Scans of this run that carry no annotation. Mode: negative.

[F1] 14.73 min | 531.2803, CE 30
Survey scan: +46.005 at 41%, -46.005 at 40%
59.0138|999
90.2238|414
120.5389|419
326.4932|426

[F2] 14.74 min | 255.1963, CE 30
170.8723|46
255.1975|999

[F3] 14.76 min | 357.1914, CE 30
59.0139|999
87.0085|480
170.8205|374
261.0682|396
357.1866|505

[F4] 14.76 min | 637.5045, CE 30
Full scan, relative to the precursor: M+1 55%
91.6201|947
101.7045|793
108.9602|803
165.0844|905
181.9131|908
236.7247|939
443.6369|999

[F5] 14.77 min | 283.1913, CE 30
83.0500|375
283.1925|999

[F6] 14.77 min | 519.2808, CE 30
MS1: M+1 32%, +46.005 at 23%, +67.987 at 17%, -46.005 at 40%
59.0138|999
113.0608|543
120.9547|386
147.8630|410
173.0816|429
384.0960|478

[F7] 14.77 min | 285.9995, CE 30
59.0137|999

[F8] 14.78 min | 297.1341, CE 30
263.0267|999

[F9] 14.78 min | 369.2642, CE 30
50.4611|902
57.4893|967
79.2844|842
87.5700|999
105.5564|890

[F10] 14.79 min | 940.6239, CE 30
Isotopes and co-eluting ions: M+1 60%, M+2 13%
141.0168|999
281.2499|45
295.2653|21
784.5992|20

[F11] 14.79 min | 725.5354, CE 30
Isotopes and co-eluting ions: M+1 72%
100.0639|68
277.2176|999
336.1894|73
352.7648|65
389.9987|71
466.3282|98
580.5492|78

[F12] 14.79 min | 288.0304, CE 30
59.0138|999
104.9146|15
107.9484|13
185.9626|63
203.9733|110
227.9727|136
228.9804|50

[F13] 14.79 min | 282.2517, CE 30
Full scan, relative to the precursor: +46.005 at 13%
99.0446|100
112.0645|75
217.0290|85
282.2520|999

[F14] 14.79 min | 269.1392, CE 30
55.0580|999

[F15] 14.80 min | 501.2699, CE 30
59.0140|999
112.9855|441
148.9566|366
157.9544|384
428.6646|401

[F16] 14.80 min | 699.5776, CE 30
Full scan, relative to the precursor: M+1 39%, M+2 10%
113.6968|999
220.3094|925
268.8413|953

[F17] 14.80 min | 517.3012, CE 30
59.0140|999
113.0611|554
151.1763|323
170.4247|320
194.7425|376

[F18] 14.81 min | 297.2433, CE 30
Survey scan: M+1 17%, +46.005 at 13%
169.8545|38
297.2435|999

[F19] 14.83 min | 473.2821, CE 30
53.0188|65
58.9492|59
59.0139|217
83.9222|67
87.0088|127
473.2811|999

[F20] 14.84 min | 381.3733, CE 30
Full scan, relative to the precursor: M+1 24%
50.3841|846
51.3001|905
57.0385|999
62.5178|767
65.4909|888
65.6678|916
95.5987|942
346.7604|959
376.6189|829

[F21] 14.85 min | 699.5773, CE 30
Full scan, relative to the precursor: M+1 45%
80.9666|446
85.8712|379
93.0366|396
128.1478|351
138.1374|467
168.0104|402
175.8699|379
241.2176|999
476.0920|452

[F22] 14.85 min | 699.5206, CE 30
73.8272|890
100.6395|832
158.6416|999
286.4005|835
350.4942|764
410.2047|933

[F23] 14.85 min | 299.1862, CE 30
59.0139|781
87.0088|385
217.0033|306
231.2319|275
299.1887|999

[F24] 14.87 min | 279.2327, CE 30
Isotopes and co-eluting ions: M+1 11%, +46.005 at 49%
102.3569|91
279.2326|999

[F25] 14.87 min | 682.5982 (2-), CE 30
146.2024|40
169.6136|41
253.5848|41
354.3409|59
378.3380|53
380.3544|56
574.5559|111
622.5777|999
623.5811|150

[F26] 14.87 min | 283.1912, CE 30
283.1568|7
283.1964|16
283.2642|999
283.3456|7

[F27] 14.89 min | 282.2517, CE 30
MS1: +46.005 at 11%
139.0696|67
165.0719|71
211.8938|66
282.2516|999

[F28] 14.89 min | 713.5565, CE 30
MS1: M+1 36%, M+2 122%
183.9675|12
227.2309|13
253.2178|37
265.2182|96
279.1927|24
279.2016|14
279.2328|999
280.2372|14
281.2495|69
434.3054|46
452.3149|77

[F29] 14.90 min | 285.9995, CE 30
56.9912|187
59.0137|999
62.9864|197
66.8973|205

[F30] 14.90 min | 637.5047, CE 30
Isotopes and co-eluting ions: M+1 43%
161.3586|999
249.3478|890
293.1255|848
301.8691|935
475.6463|852

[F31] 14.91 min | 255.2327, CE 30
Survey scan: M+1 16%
87.0087|6
255.2324|999

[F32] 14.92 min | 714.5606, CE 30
253.2171|25
265.2172|412
266.2213|22
267.2323|11
279.2328|999
280.2364|59
434.3037|37
448.3209|16
452.3145|86
466.3271|36

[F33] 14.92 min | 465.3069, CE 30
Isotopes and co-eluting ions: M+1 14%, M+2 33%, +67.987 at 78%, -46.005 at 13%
59.0137|999
61.9885|278
405.2881|390

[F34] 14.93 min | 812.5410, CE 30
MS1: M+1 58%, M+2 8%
140.0112|42
163.1633|20
269.2488|317
281.2088|42
281.2484|999
282.2547|28
295.2622|33
307.2643|536
403.2624|94
466.2962|51
647.0404|21
730.5405|216
731.5424|31
743.5809|23

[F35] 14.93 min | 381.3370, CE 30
59.0141|877
267.7356|999
376.7163|905

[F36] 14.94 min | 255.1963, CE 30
87.0089|74
255.1976|999

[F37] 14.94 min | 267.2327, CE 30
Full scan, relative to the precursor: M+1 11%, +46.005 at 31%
202.3509|52
267.2327|999

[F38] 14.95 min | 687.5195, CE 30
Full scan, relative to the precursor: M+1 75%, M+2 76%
100.9332|306
102.6054|285
121.1656|261
156.2012|251
239.2016|999
450.6140|287

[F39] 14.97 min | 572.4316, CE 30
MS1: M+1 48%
109.1226|215
279.9259|195
494.2627|233
572.4333|999

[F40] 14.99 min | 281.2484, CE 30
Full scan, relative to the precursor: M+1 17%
281.1874|25
281.2089|35
281.2485|999
281.2893|19

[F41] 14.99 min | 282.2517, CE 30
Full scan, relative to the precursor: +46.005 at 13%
75.9995|62
111.3318|56
204.8902|56
282.2518|999

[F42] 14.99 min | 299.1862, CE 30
56.9874|324
59.0138|999
87.0086|310
299.1893|857

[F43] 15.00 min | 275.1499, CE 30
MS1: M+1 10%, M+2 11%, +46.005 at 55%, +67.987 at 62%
57.1460|309
59.0139|819
63.2987|394
66.1598|379
73.0296|262
150.5123|371
275.1521|999

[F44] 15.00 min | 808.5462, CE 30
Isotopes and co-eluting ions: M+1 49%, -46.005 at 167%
131.1374|23
158.9777|24
281.2484|999
282.2517|65
444.2914|43
462.2967|83
565.3821|24
726.5433|186

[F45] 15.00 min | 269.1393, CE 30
218.7762|999

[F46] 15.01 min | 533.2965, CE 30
59.0139|999
77.0439|576
97.0660|606
99.0454|630
140.1808|565

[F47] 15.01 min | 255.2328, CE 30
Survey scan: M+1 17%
87.0086|6
255.2325|999

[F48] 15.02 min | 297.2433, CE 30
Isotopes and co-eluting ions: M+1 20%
59.0139|61
297.2441|999

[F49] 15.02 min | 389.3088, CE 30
59.0138|999
87.0091|73
137.9253|37
375.3162|37

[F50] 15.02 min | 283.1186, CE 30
83.0500|999

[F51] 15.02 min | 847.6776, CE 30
168.0431|423
269.2494|165
270.2536|90
281.2491|66
282.2513|33
283.2660|35
295.2631|182
296.2661|131
518.4308|30
626.8893|27
773.4326|36
773.6153|999
774.6192|92

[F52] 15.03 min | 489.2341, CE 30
59.0139|999
87.0086|269
143.0706|504
202.8116|289
205.7693|259
372.7450|338
387.9863|285

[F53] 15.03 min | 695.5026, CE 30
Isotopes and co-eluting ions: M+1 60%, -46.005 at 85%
85.0973|284
100.9337|897
109.9444|273
158.9756|999
204.1842|284
377.1297|277
426.8991|322
545.1958|313

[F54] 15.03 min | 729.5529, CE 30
140.0119|32
196.0381|25
255.2326|25
267.2326|168
269.2484|312
281.2485|999
282.2542|40
283.2626|87
295.2648|81
466.2910|37

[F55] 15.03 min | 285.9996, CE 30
59.0138|999
117.9504|221

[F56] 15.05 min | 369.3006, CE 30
59.0140|318
192.0159|248
358.3852|235
369.2975|999

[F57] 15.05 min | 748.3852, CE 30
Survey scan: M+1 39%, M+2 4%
112.3638|809
150.7250|653
246.5789|701
300.8440|999
362.5264|822

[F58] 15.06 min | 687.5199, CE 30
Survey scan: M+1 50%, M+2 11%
116.0206|999
190.9843|868
358.8165|769
363.1633|743

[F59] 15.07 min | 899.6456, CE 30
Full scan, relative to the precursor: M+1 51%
141.0168|999
168.0443|71
362.1122|56
743.6070|267

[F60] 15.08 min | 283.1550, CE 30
83.0500|999

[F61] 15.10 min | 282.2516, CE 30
53.5977|59
66.8790|57
161.5566|52
282.2519|999

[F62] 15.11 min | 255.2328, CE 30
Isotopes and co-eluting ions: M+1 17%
87.0084|7
255.2324|999

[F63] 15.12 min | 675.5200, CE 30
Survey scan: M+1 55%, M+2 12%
122.5364|844
212.4353|999

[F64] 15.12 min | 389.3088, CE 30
53.3708|42
57.0342|39
59.0138|999
65.8538|47
97.7584|41
109.2074|53
116.4967|41
247.3005|49

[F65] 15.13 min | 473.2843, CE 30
59.0139|292
87.0087|67
124.0489|83
473.2815|999

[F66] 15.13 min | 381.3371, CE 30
65.9321|173
95.9963|198
98.8784|181
381.3333|999

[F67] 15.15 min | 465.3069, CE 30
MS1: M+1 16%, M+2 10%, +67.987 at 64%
59.0137|999
340.8267|175
397.0635|159
405.2860|224

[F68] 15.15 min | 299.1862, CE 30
59.0138|763
87.0087|394
217.0033|465
299.1890|999

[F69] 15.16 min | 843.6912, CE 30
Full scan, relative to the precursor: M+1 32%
205.0523|350
267.2343|548
279.2335|999
280.2360|765
325.3104|735
422.9834|357

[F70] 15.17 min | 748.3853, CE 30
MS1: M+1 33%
93.7815|779
128.0163|888
131.3468|795
274.4473|845
301.2175|916
558.3987|999

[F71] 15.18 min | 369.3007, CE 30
59.0137|354
76.9986|269
99.0086|270
194.7942|199
354.3011|264
369.2962|999

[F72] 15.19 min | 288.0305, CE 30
59.0138|999
101.0895|14
185.9622|62
203.9733|108
227.9731|175
228.9807|32

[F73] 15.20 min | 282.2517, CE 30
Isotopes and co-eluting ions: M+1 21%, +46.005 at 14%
51.0572|85
117.8427|86
118.1027|88
176.1413|78
282.2521|999

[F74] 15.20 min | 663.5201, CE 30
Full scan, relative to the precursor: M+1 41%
87.0096|999
168.6634|892

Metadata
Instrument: Thermo Orbitrap ID-X Tribrid
Preparation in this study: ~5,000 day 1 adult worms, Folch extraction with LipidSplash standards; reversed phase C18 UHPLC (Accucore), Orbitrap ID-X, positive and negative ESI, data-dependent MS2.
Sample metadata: method: negative mode lipidomics, C18; run type: pooled QC; chromatography: Reversed phase; Thermo Accucore Vanquish C18+ UHPLC (100 x 2.1mm, 1.5um); material: Worms
Title: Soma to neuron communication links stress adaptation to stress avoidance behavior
